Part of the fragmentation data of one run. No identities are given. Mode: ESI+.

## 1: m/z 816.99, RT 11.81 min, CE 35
mz_array: [241.99, 244.01, 341.85, 343.91, 345.90, 346.86, 347.80, 437.91, 438.93, 439.84, 440.71, 440.90, 441.79, 442.79, 442.98, 443.78, 455.32, 455.78, 457.28, 457.69, 459.51, 531.74, 531.96, 533.85, 535.03, 535.83, 619.11, 620.98]
intensity_array: [8.1, 4.4, 3.0, 9.9, 13.2, 3.2, 5.3, 37.9, 7.6, 100.0, 14.4, 16.3, 38.6, 3.2, 3.6, 3.0, 2.8, 2.9, 5.9, 5.0, 2.7, 4.2, 3.6, 9.7, 2.9, 7.7, 4.4, 4.2]

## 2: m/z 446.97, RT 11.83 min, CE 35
mz_array: [209.87, 211.91, 250.81, 278.87, 294.94, 312.83, 313.90, 322.74, 340.91, 356.88, 384.77, 401.79, 410.87, 428.77, 429.82]
intensity_array: [11.2, 3.5, 4.0, 3.0, 2.3, 15.0, 2.6, 4.0, 10.0, 8.8, 10.9, 2.3, 7.4, 100.0, 14.3]

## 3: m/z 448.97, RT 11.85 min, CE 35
mz_array: [211.90, 252.89, 280.87, 313.92, 314.88, 315.87, 324.83, 342.83, 343.93, 358.82, 359.77, 385.85, 386.87, 387.88, 403.72, 412.82, 413.88, 428.82, 429.87, 430.77, 431.77]
intensity_array: [9.4, 3.2, 2.7, 2.3, 12.9, 3.4, 3.1, 10.3, 2.4, 8.1, 2.4, 2.6, 11.0, 2.3, 2.5, 7.7, 2.8, 2.9, 25.2, 100.0, 21.2]

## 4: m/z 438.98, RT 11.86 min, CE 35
mz_array: [304.95, 332.84, 376.91, 393.81, 394.87, 395.86, 402.73, 402.93, 403.80, 419.84, 420.86, 421.90]
intensity_array: [4.9, 9.1, 4.4, 69.8, 12.8, 3.9, 8.8, 9.1, 2.2, 15.4, 100.0, 17.8]

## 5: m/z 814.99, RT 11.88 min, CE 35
mz_array: [241.91, 246.03, 316.84, 343.83, 344.82, 345.82, 347.86, 401.84, 437.87, 438.88, 439.82, 440.89, 441.86, 455.18, 455.58, 455.80, 456.35, 457.27, 457.48, 531.89, 532.65, 533.87, 535.95, 549.82, 617.07, 618.77, 619.05, 788.36]
intensity_array: [11.1, 3.4, 2.3, 16.2, 2.5, 15.9, 5.7, 2.7, 100.0, 15.5, 88.8, 8.9, 18.5, 3.2, 5.8, 2.4, 2.4, 6.8, 6.2, 9.4, 2.9, 15.7, 3.3, 2.8, 5.3, 3.0, 6.5, 2.6]

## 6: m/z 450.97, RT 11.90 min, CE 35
mz_array: [254.84, 255.07, 282.93, 315.87, 316.81, 326.96, 343.87, 344.90, 360.83, 387.64, 387.85, 388.77, 413.68, 413.89, 414.91, 430.91, 431.82, 432.79, 433.79]
intensity_array: [2.7, 2.2, 2.2, 5.8, 17.7, 3.3, 4.2, 9.7, 5.6, 2.9, 4.0, 10.4, 2.7, 2.9, 10.4, 4.6, 40.8, 100.0, 13.6]

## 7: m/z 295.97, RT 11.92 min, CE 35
mz_array: [189.95, 205.80, 233.92, 234.86, 235.89, 249.77, 277.83, 278.86]
intensity_array: [9.5, 5.3, 100.0, 7.1, 2.5, 2.2, 29.0, 3.8]

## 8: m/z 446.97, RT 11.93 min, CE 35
mz_array: [209.83, 211.94, 250.78, 278.83, 294.86, 312.86, 322.80, 340.90, 356.87, 384.82, 385.86, 410.86, 427.70, 428.69, 429.74]
intensity_array: [9.8, 3.8, 3.6, 2.8, 2.4, 17.1, 4.2, 9.9, 9.0, 13.5, 2.0, 8.5, 2.0, 100.0, 10.5]

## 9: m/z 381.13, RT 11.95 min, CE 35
mz_array: [201.96, 219.00, 219.99, 311.90, 312.83, 313.82, 363.04]
intensity_array: [8.1, 100.0, 6.4, 31.2, 3.4, 3.0, 3.0]

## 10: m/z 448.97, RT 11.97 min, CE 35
mz_array: [211.87, 252.79, 253.00, 280.86, 314.91, 315.91, 324.76, 342.82, 343.83, 357.91, 358.82, 359.86, 368.87, 386.73, 386.94, 387.93, 402.86, 403.59, 403.86, 404.83, 411.92, 412.85, 413.89, 428.83, 429.90, 430.86, 431.81]
intensity_array: [7.7, 2.4, 2.8, 2.4, 14.2, 4.1, 3.4, 11.3, 2.5, 2.3, 7.8, 3.8, 2.1, 9.1, 9.2, 2.9, 2.8, 2.3, 2.1, 2.1, 2.3, 9.8, 2.1, 2.3, 23.8, 100.0, 24.6]

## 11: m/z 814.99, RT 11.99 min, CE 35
mz_array: [241.99, 243.93, 341.81, 343.83, 345.74, 345.94, 437.87, 438.87, 439.87, 440.81, 441.90, 454.89, 455.20, 455.53, 457.17, 457.45, 459.44, 531.88, 533.79, 534.02, 535.01, 535.91, 617.06, 618.97, 719.12, 738.22, 738.66, 804.34]
intensity_array: [11.7, 5.2, 4.5, 13.5, 11.0, 13.3, 99.6, 14.8, 100.0, 8.3, 25.1, 6.0, 5.3, 5.8, 7.0, 5.9, 6.4, 13.1, 14.4, 15.2, 5.8, 3.9, 4.7, 16.1, 4.8, 3.9, 4.1, 4.7]

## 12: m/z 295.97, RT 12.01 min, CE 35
mz_array: [189.88, 205.87, 233.82, 234.73, 234.94, 235.81, 249.05, 249.94, 277.81, 278.86]
intensity_array: [11.2, 5.4, 100.0, 5.5, 6.4, 4.1, 2.5, 3.2, 33.3, 3.6]

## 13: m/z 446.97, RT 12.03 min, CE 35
mz_array: [209.87, 211.88, 250.98, 278.76, 284.89, 294.90, 312.65, 312.88, 313.91, 322.82, 340.86, 356.87, 366.86, 384.82, 401.77, 401.99, 402.90, 405.80, 410.83, 411.14, 411.88, 427.87, 428.77, 429.82, 430.92]
intensity_array: [10.1, 3.2, 3.7, 2.2, 2.2, 2.8, 7.2, 13.7, 3.1, 4.6, 8.9, 8.2, 2.3, 10.6, 3.3, 2.7, 3.2, 2.1, 7.5, 3.1, 2.3, 5.0, 100.0, 16.2, 2.8]

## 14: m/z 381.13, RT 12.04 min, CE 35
mz_array: [202.01, 218.96, 220.02, 311.90, 312.85, 313.84, 362.98]
intensity_array: [9.5, 100.0, 8.7, 26.8, 3.9, 2.8, 3.8]

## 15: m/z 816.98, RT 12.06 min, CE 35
mz_array: [241.99, 243.98, 343.85, 345.86, 347.89, 437.88, 438.86, 439.86, 440.90, 441.91, 443.84, 455.28, 457.06, 457.45, 457.85, 459.14, 531.91, 533.82, 535.79, 536.00, 616.95, 618.82, 619.13, 620.93, 679.67, 736.86, 779.42, 797.67]
intensity_array: [7.1, 4.2, 12.0, 21.2, 4.3, 49.4, 8.2, 100.0, 14.1, 44.0, 8.5, 5.3, 3.5, 5.2, 3.7, 4.9, 6.6, 14.4, 5.9, 4.3, 4.3, 3.5, 8.8, 4.4, 4.5, 3.9, 3.5, 4.7]

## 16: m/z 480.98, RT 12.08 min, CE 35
mz_array: [437.91, 438.87, 439.91, 440.89, 456.90, 457.49, 458.49, 461.90]
intensity_array: [2.7, 10.8, 100.0, 17.6, 3.8, 8.3, 2.0, 2.3]

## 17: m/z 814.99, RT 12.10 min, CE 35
mz_array: [241.98, 244.00, 343.84, 345.91, 347.89, 437.86, 438.51, 438.82, 438.99, 439.90, 440.91, 441.88, 455.38, 455.62, 456.80, 457.19, 457.49, 531.47, 531.63, 531.87, 533.86, 535.85, 616.91, 618.76, 619.03, 715.76, 722.85, 749.13]
intensity_array: [10.4, 3.7, 13.6, 15.9, 5.8, 64.7, 4.2, 12.6, 12.6, 100.0, 17.1, 19.3, 5.0, 5.6, 4.5, 4.1, 3.4, 5.2, 4.9, 6.4, 14.1, 7.5, 6.4, 3.6, 4.2, 4.9, 3.9, 5.0]

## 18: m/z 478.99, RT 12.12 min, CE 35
mz_array: [437.87, 438.86, 455.47, 459.82, 460.90]
intensity_array: [100.0, 17.2, 12.8, 2.3, 2.5]

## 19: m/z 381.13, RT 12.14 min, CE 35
mz_array: [202.01, 218.91, 219.89, 311.86, 312.87, 313.85, 339.73, 362.90]
intensity_array: [9.2, 100.0, 5.6, 68.3, 9.8, 8.8, 2.2, 4.3]

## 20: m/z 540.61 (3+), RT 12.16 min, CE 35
mz_array: [404.70, 456.14, 481.71, 491.25, 491.82, 495.73, 497.58, 497.90, 498.53, 499.55, 502.63, 502.81, 509.34, 509.60, 509.95, 519.86, 522.03, 523.36, 524.58, 525.53, 582.60, 583.06, 679.82, 680.20, 736.31, 736.68, 737.24, 737.68]
intensity_array: [3.6, 4.0, 3.5, 16.6, 5.0, 2.8, 4.5, 5.0, 4.5, 2.7, 3.5, 3.1, 6.9, 12.9, 5.2, 3.0, 3.0, 3.2, 3.2, 8.4, 3.7, 4.9, 3.8, 5.7, 100.0, 84.2, 28.2, 8.7]

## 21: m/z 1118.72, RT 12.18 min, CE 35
mz_array: [665.12, 666.03, 681.18, 716.82, 736.06, 777.82, 833.85, 838.77, 840.67, 859.18, 928.67, 935.36, 938.73, 948.66, 1002.61, 1021.21, 1042.76, 1043.31, 1045.36, 1050.34, 1055.91, 1075.51, 1082.84, 1083.12, 1083.59, 1095.22, 1100.95, 1101.36]
intensity_array: [10.4, 9.2, 10.5, 9.9, 15.7, 9.7, 19.9, 19.8, 10.2, 10.0, 18.9, 16.9, 14.6, 25.4, 21.4, 12.0, 11.8, 10.6, 18.4, 20.5, 16.6, 23.0, 19.8, 11.7, 9.5, 17.0, 22.5, 100.0]

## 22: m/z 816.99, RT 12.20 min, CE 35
mz_array: [241.74, 241.99, 243.91, 341.90, 345.82, 346.08, 437.86, 438.82, 439.09, 439.88, 440.88, 441.80, 442.02, 442.91, 443.85, 457.10, 457.31, 457.62, 531.77, 533.65, 533.96, 534.99, 535.86, 536.02, 618.99, 619.32, 621.00, 786.35]
intensity_array: [7.6, 8.8, 10.8, 7.5, 14.8, 13.2, 37.9, 11.6, 8.2, 100.0, 16.2, 47.6, 49.4, 8.8, 8.3, 7.4, 5.8, 10.3, 8.7, 9.7, 12.1, 9.6, 7.4, 8.8, 10.0, 6.4, 10.3, 6.1]

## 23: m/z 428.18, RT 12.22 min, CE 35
mz_array: [184.93, 233.18, 236.86, 237.94, 264.94, 265.95, 266.74, 266.91, 296.97, 312.98, 332.91, 340.96, 380.73, 380.99, 382.81, 385.81, 385.99, 386.55, 386.86, 387.51, 387.82, 390.98, 406.32, 407.11, 407.80, 408.91, 409.91, 410.85]
intensity_array: [5.1, 3.2, 4.6, 3.1, 5.0, 100.0, 9.3, 10.9, 9.5, 3.6, 3.3, 2.9, 4.2, 9.9, 3.9, 4.5, 3.5, 4.3, 9.4, 3.3, 3.9, 3.4, 3.5, 3.1, 2.9, 5.4, 6.4, 6.9]

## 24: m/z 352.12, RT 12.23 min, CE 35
mz_array: [192.93, 204.93, 222.90, 309.73, 311.13, 322.00, 322.97, 328.66, 328.99, 332.84, 333.97, 334.81, 335.12]
intensity_array: [16.0, 11.4, 14.1, 3.5, 7.8, 100.0, 11.0, 2.7, 2.9, 3.0, 8.2, 2.6, 2.5]

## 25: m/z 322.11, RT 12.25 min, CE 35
mz_array: [157.87, 174.99, 175.91, 192.99, 193.98, 232.88, 303.91]
intensity_array: [5.0, 2.6, 12.3, 100.0, 6.8, 3.4, 6.3]

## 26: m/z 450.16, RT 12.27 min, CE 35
mz_array: [200.88, 202.96, 246.14, 272.01, 272.74, 272.97, 273.17, 288.10, 314.84, 320.87, 342.86, 344.88, 363.00, 386.74, 386.96, 388.83, 402.76, 403.82, 404.86, 407.74, 408.47, 408.69, 408.91, 409.13, 419.81, 430.79, 431.89, 432.88]
intensity_array: [6.5, 4.0, 5.9, 100.0, 5.8, 8.5, 8.0, 5.8, 5.2, 3.6, 7.2, 6.1, 7.5, 4.2, 5.0, 5.0, 4.7, 6.2, 4.9, 4.2, 4.1, 7.3, 6.5, 7.8, 5.8, 30.5, 19.3, 24.3]

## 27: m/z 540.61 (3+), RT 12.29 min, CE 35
mz_array: [453.73, 482.08, 491.14, 491.54, 492.05, 493.90, 494.83, 497.65, 498.00, 498.77, 499.27, 499.69, 500.90, 509.51, 509.81, 521.05, 521.60, 522.08, 522.33, 525.14, 525.44, 525.74, 679.68, 680.21, 736.32, 736.72, 737.26, 737.78]
intensity_array: [2.7, 2.8, 11.3, 11.8, 3.8, 7.3, 3.7, 4.0, 5.7, 3.9, 2.8, 3.0, 3.2, 7.1, 8.1, 2.7, 3.8, 3.2, 3.6, 3.2, 4.3, 7.7, 5.8, 2.9, 100.0, 92.9, 32.7, 7.3]

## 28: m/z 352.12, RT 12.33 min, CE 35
mz_array: [193.00, 204.97, 222.96, 309.74, 310.85, 311.13, 322.00, 322.97, 328.97, 333.93]
intensity_array: [15.5, 11.8, 12.0, 2.8, 3.7, 4.4, 100.0, 7.9, 2.8, 3.5]

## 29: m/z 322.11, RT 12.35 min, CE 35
mz_array: [157.90, 175.91, 192.99, 193.93, 232.97, 304.00]
intensity_array: [4.7, 11.7, 100.0, 6.3, 4.4, 6.2]

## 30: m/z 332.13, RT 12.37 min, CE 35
mz_array: [107.95, 151.97, 169.93, 314.01, 315.01]
intensity_array: [3.1, 8.5, 10.8, 100.0, 17.1]

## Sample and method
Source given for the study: Lotus japonicus
Mass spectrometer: LTQ-FT (Thermo Fisher Scientific)
This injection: tissue: stem; organism: Lotus japonicus; ecotype: MG-20
Study: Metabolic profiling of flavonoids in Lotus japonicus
